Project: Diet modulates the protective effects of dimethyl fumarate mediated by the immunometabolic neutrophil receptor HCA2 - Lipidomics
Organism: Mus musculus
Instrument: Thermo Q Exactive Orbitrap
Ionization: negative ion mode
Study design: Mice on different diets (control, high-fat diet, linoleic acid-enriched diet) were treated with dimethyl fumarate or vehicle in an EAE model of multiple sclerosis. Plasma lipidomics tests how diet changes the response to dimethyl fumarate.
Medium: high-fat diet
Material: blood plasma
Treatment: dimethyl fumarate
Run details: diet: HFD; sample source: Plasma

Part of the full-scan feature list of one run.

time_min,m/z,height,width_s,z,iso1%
10.65,821.565,4.1e5,17,-,-
10.65,1768.114,3.8e5,14,1,98
10.70,2443.728,7.8e5,9,1,71
10.70,844.608,7.3e5,17,-,-
10.70,1726.139,4.2e5,9,-,-
10.70,2467.738,3.8e5,20,1,128
10.70,1750.142,3.8e5,41,1,125
10.70,812.542,1.8e5,13,-,-
10.75,808.551,3.7e5,17,-,-
10.75,948.595,2.4e5,17,-,-
10.81,871.576,7.9e5,20,-,-
10.81,2500.778,7.1e5,11,1,80
10.81,820.594,7.0e5,27,1,44
10.81,1693.207,5.4e5,17,-,-
10.81,1644.198,5.1e5,14,-,-
10.81,1648.188,4.4e5,14,1,111
10.81,896.603,4.3e5,17,1,52
10.81,1600.132,3.5e5,11,-,-
10.81,2458.769,2.8e5,11,-,-
10.81,1604.162,2.8e5,28,-,-
10.81,416.298,2.7e5,14,-,-
10.81,416.047,2.7e5,14,-,-
10.81,1652.192,1.6e5,23,-,-
10.87,274.981,6.8e5,14,-,-
10.87,275.092,5.4e5,14,-,-
10.87,1654.153,4.9e5,14,1,95
10.87,1663.953,4.9e5,14,-,-
10.87,274.869,4.3e5,14,3,73
10.87,2465.741,2.5e5,20,1,78
10.87,741.590,2.5e5,17,-,-
10.87,723.498,2.1e5,14,-,-
10.87,1794.137,1.9e5,20,-,-
10.87,290.088,1.2e5,14,-,-
10.93,936.598,5.2e5,20,1,64
10.93,700.528,3.4e5,13,-,-
10.93,984.554,2.9e5,17,-,-
10.93,1746.187,2.1e5,14,1,151
10.98,2609.735,6.9e5,13,-,-
11.04,793.622,4.2e5,13,-,-
11.04,2521.765,3.3e5,20,-,-
11.04,2564.744,2.3e5,29,-,-
11.08,1673.162,4.2e5,10,1,118
11.08,2375.755,3.6e5,13,1,106
11.13,829.962,6.5e5,20,2,121
11.13,831.248,4.5e5,17,-,-
11.13,1639.237,4.3e5,10,-,-
11.13,279.233,3.5e5,13,-,-
11.13,404.047,3.4e5,11,2,45
11.13,404.298,3.2e5,13,-,-
11.13,1698.188,2.9e5,20,1,105
11.13,2391.747,2.3e5,20,1,105
11.13,2418.762,2.3e5,16,1,85
11.13,1625.193,1.8e5,27,-,-
11.13,267.314,1.7e5,11,-,-
11.13,274.645,1.3e5,13,-,-
11.16,267.092,7.1e5,13,-,-
11.16,847.583,6.6e5,29,1,52
11.16,266.869,5.9e5,13,3,63
11.16,770.645,4.7e5,17,-,-
11.16,2416.790,3.8e5,13,-,-
11.16,872.607,3.8e5,13,1,69
11.16,830.841,3.6e5,20,-,-
11.16,960.550,3.4e5,29,-,-
11.16,266.972,2.4e5,13,-,-
11.16,699.496,2.3e5,20,-,-
11.16,1659.165,2.0e5,35,-,-
11.16,2485.760,1.6e5,23,1,103
11.16,283.264,1.0e5,26,-,-
11.20,1660.207,6.2e5,13,1,92
11.20,1606.156,5.9e5,20,1,96
11.20,581.526,4.5e5,12,-,-
11.20,1634.180,2.6e5,23,1,53
11.20,2445.783,2.1e5,11,-,-
11.20,1747.144,1.9e5,20,-,-
11.20,274.534,1.4e5,16,-,-
11.26,912.593,5.4e5,29,-,-
11.26,792.556,4.1e5,13,-,-
11.26,831.212,3.3e5,23,-,-
11.26,838.557,2.6e5,32,-,-
11.26,1604.181,1.6e5,15,-,-
11.31,862.596,7.2e5,18,1,62
11.31,2537.734,6.3e5,20,1,156
11.31,736.527,3.4e5,13,-,-
11.31,1578.145,2.9e5,9,-,-
11.31,1576.132,2.1e5,12,1,70
11.31,758.535,1.8e5,12,-,-
11.31,1391.929,1.5e5,12,-,-
11.31,779.562,1.2e5,21,-,-
11.36,2407.707,5.9e5,12,1,45
11.36,1688.098,4.8e5,13,1,106
11.36,2605.722,2.8e5,16,1,202
11.36,1658.156,1.6e5,18,-,-
11.36,1676.150,1.6e5,16,-,-
11.36,1701.160,1.5e5,16,1,100
11.36,2561.740,1.1e5,12,1,159
11.36,798.608,9.8e4,16,-,-
11.41,902.517,6.6e5,13,1,53
11.41,1888.133,5.3e5,16,1,92
11.41,970.504,3.2e5,12,-,-
11.41,1757.090,3.0e5,13,-,-
